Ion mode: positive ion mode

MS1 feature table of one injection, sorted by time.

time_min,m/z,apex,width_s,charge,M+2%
16.00,706.655,2.5e1,4,-,-
16.01,660.600,4.9e1,13,-,-
16.01,182.969,3.8e1,4,-,-
16.01,631.566,3.4e1,5,-,-
16.01,586.486,3.2e1,8,-,-
16.01,584.469,2.3e1,4,-,-
16.01,601.217,1.5e1,10,-,-
16.02,397.270,5.3e1,9,-,-
16.02,642.546,4.8e1,15,-,-
16.02,332.278,7.9e1,6,-,-
16.02,294.280,6.2e1,6,-,-
16.02,646.570,5.2e1,3,-,-
16.02,275.265,4.9e1,4,-,-
16.02,311.714,4.7e1,3,-,-
16.02,310.719,4.7e1,3,-,-
16.02,674.616,4.6e1,5,-,-
16.02,407.260,3.9e1,3,-,-
16.02,228.192,3.8e1,6,-,-
16.02,641.536,3.6e1,5,-,-
16.02,520.447,3.5e1,7,-,-
16.02,537.477,3.4e1,4,-,-
16.02,586.497,3.4e1,6,-,-
16.02,494.429,2.8e1,4,-,-
16.02,496.454,2.8e1,6,-,-
16.02,141.986,2.8e1,9,-,-
16.02,707.653,1.6e1,8,-,-
16.03,638.601,5.7e1,5,-,-
16.03,603.515,4.3e1,6,-,-
16.03,256.145,2.6e1,3,-,-
16.03,570.555,2.5e1,5,-,-
16.04,548.483,5.4e1,3,-,-
16.04,600.500,4.3e1,4,1,-
16.04,688.620,3.9e1,2,-,-
16.04,508.462,3.0e1,5,-,-
16.04,732.676,2.1e1,5,-,-
16.04,720.667,2.0e1,6,-,-
16.04,527.499,1.9e1,3,-,-
16.04,531.437,1.5e1,3,-,-
16.05,901.485,5.9e1,5,-,-
16.05,650.611,5.2e1,5,-,-
16.05,441.285,4.9e1,15,-,-
16.05,522.459,4.2e1,3,1,-
16.05,666.638,4.1e1,4,-,-
16.05,528.507,2.6e1,5,-,-
16.05,643.538,1.9e1,3,-,-
16.05,136.028,1.5e1,4,-,-
16.05,100.014,1.3e1,3,-,-
16.06,184.982,5.2e1,14,-,-
16.06,574.494,5.0e1,5,-,-
16.06,111.524,4.2e1,15,-,-
16.06,146.983,3.7e1,23,-,-
16.06,704.637,3.5e1,5,-,-
16.06,645.573,3.1e1,8,-,-
16.06,639.600,2.6e1,5,-,-
16.07,624.585,5.1e1,7,-,-
16.07,609.567,4.5e1,9,-,-
16.07,223.983,2.8e1,5,-,-
16.07,730.662,1.9e1,7,-,-
16.08,596.569,6.0e1,20,-,-
16.08,662.614,5.5e1,6,-,-
16.08,811.435,4.5e1,4,-,-
16.08,551.490,4.0e1,6,-,-
16.08,583.560,3.5e1,5,-,-
16.08,650.384,3.0e1,3,-,-
16.08,513.481,1.5e1,3,-,-
16.08,676.611,5.1e1,9,-,-
16.08,658.587,4.2e1,4,-,-
16.08,567.522,3.4e1,5,-,-
16.09,582.548,7.1e1,4,-,-
16.09,634.583,7.0e1,11,-,-
16.09,593.539,5.7e1,9,-,-
16.09,678.635,5.4e1,19,-,-
16.09,644.564,4.8e1,17,-,-
16.09,587.485,2.8e1,4,-,-
16.09,102.132,2.1e1,22,-,-
16.09,468.432,1.7e1,5,-,-
16.09,110.023,1.4e1,4,-,-
16.10,595.549,4.4e1,4,-,-
16.10,637.606,3.9e1,8,-,-
16.10,427.279,3.6e1,6,-,-
16.10,573.474,2.6e1,7,-,-
16.10,657.580,2.5e1,5,-,-
16.10,383.264,2.0e1,7,-,-
16.10,687.604,1.9e1,5,-,-
16.10,419.286,1.9e1,4,-,-
16.11,548.490,5.2e1,3,-,-
16.11,579.517,4.8e1,3,-,-
16.11,575.479,3.6e1,7,-,-
16.11,508.445,3.2e1,5,-,-
16.11,532.439,2.6e1,3,-,-
16.11,597.458,2.5e1,5,-,-
16.11,724.634,1.9e1,4,-,-
16.12,524.476,6.1e1,4,-,-
16.12,619.546,4.6e1,6,-,-
16.12,633.557,3.5e1,7,-,-
16.12,631.554,3.3e1,6,-,-
16.12,539.500,3.1e1,8,-,-
16.12,496.465,2.7e1,6,-,-
16.12,158.965,2.6e1,5,-,-
16.12,533.444,1.9e1,7,-,-
16.12,142.993,1.4e1,5,-,-
16.13,590.522,7.7e1,4,1,-
16.13,568.545,7.2e1,4,-,-
16.13,636.600,6.8e1,10,-,-
16.13,577.500,3.7e1,5,-,-
16.13,937.512,3.6e1,6,-,-
16.13,575.492,3.4e1,16,-,-
16.13,523.472,2.3e1,3,-,-
16.13,536.477,6.2e1,23,-,-
16.13,603.528,3.7e1,7,-,-
16.13,546.463,3.5e1,17,-,-
16.13,141.960,2.3e1,9,-,-
16.13,653.627,2.2e1,5,-,-
16.13,600.350,1.4e1,4,-,-
16.14,596.566,6.5e1,20,-,-
16.14,688.609,3.3e1,5,-,-
16.14,659.572,3.2e1,6,-,-
16.14,694.658,2.6e1,3,-,-
16.14,716.647,2.5e1,10,-,-
16.14,698.593,2.5e1,5,-,-
16.14,514.495,1.7e1,6,-,-
16.15,623.582,4.5e1,4,-,-
16.15,567.531,4.1e1,7,-,-
16.15,569.548,3.6e1,10,-,-
16.15,732.664,2.1e1,6,-,-
16.15,136.024,1.9e1,6,-,-
16.16,551.501,4.1e1,8,-,-
16.16,583.570,3.3e1,3,-,-
16.16,482.428,2.5e1,4,-,-
16.16,243.880,2.3e1,4,-,-
16.16,746.679,2.1e1,4,-,-
16.17,634.575,6.7e1,8,-,-
16.17,662.613,5.2e1,4,-,-
16.17,692.642,3.6e1,4,-,-
16.17,508.455,3.2e1,4,-,-
16.17,639.621,2.7e1,7,-,-
16.17,182.187,2.5e1,11,-,-
16.17,542.537,2.0e1,4,-,-
16.17,515.336,1.5e1,3,-,-
16.18,646.579,5.3e1,6,1,-
16.18,643.555,2.5e1,4,-,-
16.18,780.486,2.4e1,5,-,-
16.18,696.596,1.5e1,5,-,-
16.19,664.626,6.0e1,11,-,-
16.19,644.576,5.8e1,9,-,-
16.19,674.601,4.6e1,10,-,-
16.19,635.583,4.5e1,11,-,-
16.19,607.558,4.4e1,5,-,-
16.19,611.579,3.0e1,4,-,-
16.19,229.133,2.7e1,6,-,-
16.19,291.199,2.0e1,4,-,-
16.19,112.523,1.7e1,6,-,-
16.19,383.247,1.5e1,5,-,-
16.19,139.989,4.8e1,4,-,-
16.19,605.539,4.5e1,10,-,-
16.19,690.629,3.9e1,11,-,-
16.20,595.552,4.7e1,7,-,-
16.20,666.635,4.2e1,4,-,-
16.20,562.829,3.9e1,5,-,-
16.20,103.964,1.7e1,4,-,-
16.21,636.593,6.9e1,9,-,-
16.21,630.547,6.1e1,5,-,-
16.21,650.613,5.7e1,6,-,-
16.21,670.578,3.0e1,4,-,-
16.21,561.468,2.4e1,7,-,-
16.21,525.487,2.3e1,5,-,-
16.22,526.493,4.4e1,8,-,-
16.22,600.499,4.1e1,7,-,-
16.22,688.622,4.0e1,7,-,-
16.22,551.490,3.9e1,7,-,-
16.22,413.248,3.8e1,13,-,-
16.22,553.515,3.5e1,4,-,-
16.22,704.644,3.5e1,6,-,-
16.22,141.985,3.0e1,6,-,-
16.22,471.300,2.4e1,4,-,-
16.22,484.461,2.2e1,5,-,-
16.22,102.133,2.1e1,5,-,-
16.22,145.960,1.7e1,5,-,-
16.22,531.418,1.3e1,3,-,-
16.22,567.399,1.3e1,3,-,-
16.23,648.593,7.5e1,12,-,-
16.23,608.561,7.5e1,5,-,-
16.23,624.594,5.5e1,7,-,-
16.23,665.633,3.8e1,5,-,-
16.23,677.619,2.9e1,6,-,-
16.23,621.397,2.3e1,5,-,-
16.23,443.311,1.9e1,9,-,-
16.24,144.985,7.0e1,44,-,-
16.24,540.313,6.9e1,5,2,-
16.24,662.603,6.1e1,4,-,-
16.24,574.488,4.8e1,7,-,-
16.24,565.506,4.4e1,4,-,-
16.24,577.513,3.8e1,7,-,-
16.24,625.604,3.6e1,5,-,-
16.24,273.154,3.3e1,5,-,-
16.24,589.512,3.1e1,8,-,-
16.24,622.405,1.5e1,4,-,-
16.24,588.505,4.6e1,8,-,-
16.24,567.522,4.4e1,5,-,-
16.24,647.595,3.5e1,5,-,-
16.24,226.947,2.7e1,7,-,-
16.24,558.474,2.5e1,3,-,-
16.24,675.598,2.1e1,3,-,-
16.24,733.673,1.5e1,2,-,-
16.25,512.483,3.9e1,11,-,-
16.25,589.501,3.7e1,11,-,-
16.25,520.445,3.4e1,4,-,-
16.25,265.955,3.2e1,5,-,-
16.25,498.466,3.2e1,3,-,-
16.25,629.538,3.0e1,10,-,-
16.25,715.141,2.3e1,4,-,-
16.26,659.584,2.7e1,10,-,-
16.26,663.615,2.6e1,4,-,-
16.26,528.498,2.5e1,8,-,-
16.26,136.028,1.5e1,5,-,-
16.26,641.620,1.4e1,5,-,-
16.27,518.802,4.4e1,5,2,-
16.27,638.606,4.2e1,4,-,-
16.27,1013.613,3.3e1,4,-,-
16.27,651.610,3.3e1,3,-,-
16.27,539.494,3.1e1,6,-,-
16.27,556.548,2.8e1,4,-,-
16.27,170.098,1.7e1,9,-,-
16.27,781.491,1.7e1,4,-,-
16.27,667.665,1.5e1,4,-,-
16.28,518.311,7.0e1,5,2,-
16.28,550.497,6.8e1,14,-,-
16.28,632.567,6.7e1,11,-,-
16.28,688.634,4.5e1,5,-,-
16.28,694.654,2.7e1,5,-,-
16.28,515.823,2.6e1,3,-,-
16.28,182.965,2.3e1,5,-,-
16.29,610.575,6.2e1,9,-,-
16.29,229.134,2.5e1,5,-,-
16.29,492.425,1.6e1,4,-,-
16.29,484.441,1.3e1,4,-,-
16.30,622.580,7.8e1,35,-,-
16.30,496.296,7.7e1,5,-,-
16.30,676.626,5.3e1,8,-,-
16.30,581.540,5.3e1,23,-,-
16.30,337.311,4.4e1,3,-,-
16.30,642.543,4.2e1,11,-,-
16.30,567.529,4.1e1,5,-,-
16.30,970.598,3.6e1,4,-,-
16.30,631.550,3.4e1,8,-,-
16.30,569.545,3.3e1,5,-,-
16.30,698.597,3.2e1,5,-,-
16.30,663.603,2.9e1,4,-,-
16.30,549.472,2.8e1,7,-,-
16.30,721.517,2.1e1,4,-,-
16.30,664.616,5.7e1,13,-,-
16.30,607.241,5.0e1,5,-,-
16.30,686.595,3.8e1,13,-,-
16.30,583.553,3.2e1,9,-,-
16.30,555.534,2.5e1,7,-,-
16.30,518.440,2.4e1,7,-,-
16.30,689.610,2.0e1,4,-,-
16.31,590.521,7.2e1,18,-,-
16.31,616.531,5.4e1,7,-,-
16.31,609.568,4.4e1,9,-,-
16.31,534.464,4.1e1,14,-,-
16.31,338.328,2.6e1,6,-,-
16.31,718.657,2.5e1,7,-,-
16.31,705.646,2.2e1,4,-,-
16.31,927.143,1.7e1,3,-,-
16.31,186.146,1.6e1,8,-,-
16.32,634.584,6.7e1,7,-,-
16.32,576.512,6.2e1,29,-,-
16.32,660.602,4.5e1,8,-,-
16.32,649.602,3.4e1,7,-,-
16.32,572.475,2.7e1,6,-,-
16.32,182.193,2.6e1,3,-,-
16.32,103.961,2.5e1,8,-,-
16.32,111.523,2.3e1,9,-,-
16.32,937.512,2.2e1,4,-,-
16.33,524.483,5.5e1,16,-,-
16.33,498.469,3.5e1,12,-,-
16.33,474.779,2.7e1,5,-,-
16.33,599.469,2.0e1,5,-,-
16.33,571.568,1.9e1,5,-,-
16.34,925.564,7.2e1,5,-,-
16.34,646.585,6.6e1,7,-,-
16.34,619.550,4.4e1,4,-,-
16.34,926.556,3.9e1,3,-,-
16.34,537.476,3.4e1,7,-,-
16.34,677.597,3.4e1,4,-,-
16.34,955.511,2.8e1,2,-,-
16.34,682.577,2.5e1,5,-,-
16.34,471.812,1.6e1,3,-,-
16.35,565.513,4.2e1,16,-,-
16.35,629.530,2.7e1,13,-,-
16.35,575.485,2.7e1,4,-,-
16.35,520.453,2.6e1,18,-,-
16.35,627.526,2.1e1,4,-,-
16.35,217.101,1.8e1,4,-,-
16.35,623.578,3.8e1,4,-,-
16.35,273.158,3.6e1,10,-,-
16.35,522.471,3.5e1,10,-,-
16.35,139.991,3.3e1,5,-,-
16.35,714.641,2.9e1,5,-,-
16.35,684.596,2.7e1,6,-,-
16.35,533.443,2.6e1,7,-,-
16.35,265.949,2.5e1,3,-,-
16.35,561.479,2.4e1,3,-,-
16.36,586.484,4.3e1,3,-,-
16.36,540.507,4.1e1,4,-,-
16.36,573.467,3.3e1,13,-,-
16.36,553.516,3.2e1,8,-,-
16.36,215.122,2.8e1,11,-,-
16.37,171.148,1.5e1,7,-,-
16.38,593.542,6.8e1,10,-,-
16.38,591.530,5.0e1,3,-,-
16.38,644.578,5.0e1,6,-,-
16.38,611.583,3.6e1,4,-,-
16.38,587.490,2.9e1,10,-,-
16.38,615.505,2.8e1,8,-,-
16.38,541.515,2.6e1,3,-,-
16.38,708.679,2.3e1,3,-,-
16.38,482.428,2.2e1,6,-,-
16.38,734.680,2.2e1,2,-,-
16.39,579.534,4.8e1,5,-,-
16.39,605.532,4.0e1,4,-,-
16.39,686.612,3.4e1,7,-,-
16.39,704.661,2.9e1,5,-,-
16.39,937.524,2.3e1,5,-,-
16.39,715.143,2.0e1,3,-,-
16.39,397.277,1.9e1,3,-,-
16.39,701.653,1.8e1,4,-,-
16.40,646.575,6.2e1,11,-,-
16.40,635.576,4.2e1,3,-,-
16.40,229.137,3.3e1,5,-,-
16.40,653.619,3.0e1,7,-,-
16.40,833.563,3.0e1,4,-,-
16.40,535.465,2.7e1,10,-,-
16.40,513.490,1.6e1,6,-,-
16.40,497.456,1.4e1,4,-,-
16.40,650.606,5.4e1,5,-,-
16.40,574.494,4.5e1,9,-,-
16.40,526.485,3.6e1,3,-,-
16.40,688.609,3.5e1,3,-,-
16.40,615.516,3.1e1,4,-,-
16.40,661.597,2.8e1,10,-,-
16.40,669.527,1.7e1,4,-,-
16.41,634.587,7.3e1,6,-,-
16.41,624.160,7.3e1,8,1,-
16.41,607.553,4.9e1,12,-,-
16.41,638.170,4.8e1,8,-,-
16.41,619.546,4.2e1,10,-,-
16.41,510.466,3.8e1,16,-,-
16.41,654.560,2.7e1,5,-,-
16.41,336.310,2.7e1,4,-,-
16.41,250.174,1.5e1,5,-,-
16.42,563.490,3.9e1,5,-,-
16.42,470.436,1.6e1,3,-,-
16.42,699.600,1.5e1,3,-,-
16.42,625.477,1.5e1,5,-,-
16.43,579.513,4.6e1,4,-,-
16.43,617.088,2.2e1,5,-,-
16.43,707.635,2.2e1,8,-,-
16.43,485.328,2.0e1,5,-,-
16.44,788.552,5.9e1,5,1,-
16.44,674.611,4.8e1,10,-,-
16.44,182.187,2.7e1,8,-,-
16.44,701.609,2.4e1,3,-,-
16.44,741.624,1.5e1,5,-,-
16.45,144.985,7.1e1,23,-,-
16.45,648.598,6.5e1,15,-,-
16.45,602.510,5.9e1,5,-,-
16.45,595.535,4.5e1,5,-,-
16.45,680.648,3.6e1,5,-,-
16.45,626.157,3.5e1,5,-,-
16.45,639.164,2.6e1,7,-,-
16.45,663.414,1.4e1,3,-,-
16.46,596.562,6.3e1,10,-,-
16.46,615.102,6.2e1,7,1,-
16.46,616.533,5.8e1,5,-,-
16.46,610.583,5.5e1,5,-,-
16.46,745.549,3.3e1,5,-,-
16.46,184.987,3.1e1,12,-,-
16.46,572.481,2.9e1,6,-,-
16.46,215.118,2.8e1,9,-,-
16.46,562.501,5.0e1,9,-,-
16.46,621.561,4.6e1,5,-,-
16.46,526.499,4.5e1,11,1,-
16.46,609.574,4.5e1,5,-,-
16.46,745.533,4.3e1,4,-,-
16.46,601.491,3.2e1,3,-,-
16.46,561.472,2.6e1,8,-,-
16.46,698.600,2.3e1,6,-,-
16.46,654.170,1.5e1,4,-,-
16.47,622.586,6.8e1,5,-,-
16.47,550.490,6.2e1,5,-,-
16.47,701.510,4.6e1,5,-,-
16.47,595.559,4.5e1,4,-,-
16.47,139.992,3.1e1,7,-,-
16.47,494.444,2.4e1,4,-,-
16.47,182.962,1.4e1,4,-,-
16.48,582.560,6.3e1,5,-,-
16.48,552.508,6.2e1,6,-,-
16.48,813.450,5.7e1,5,-,-
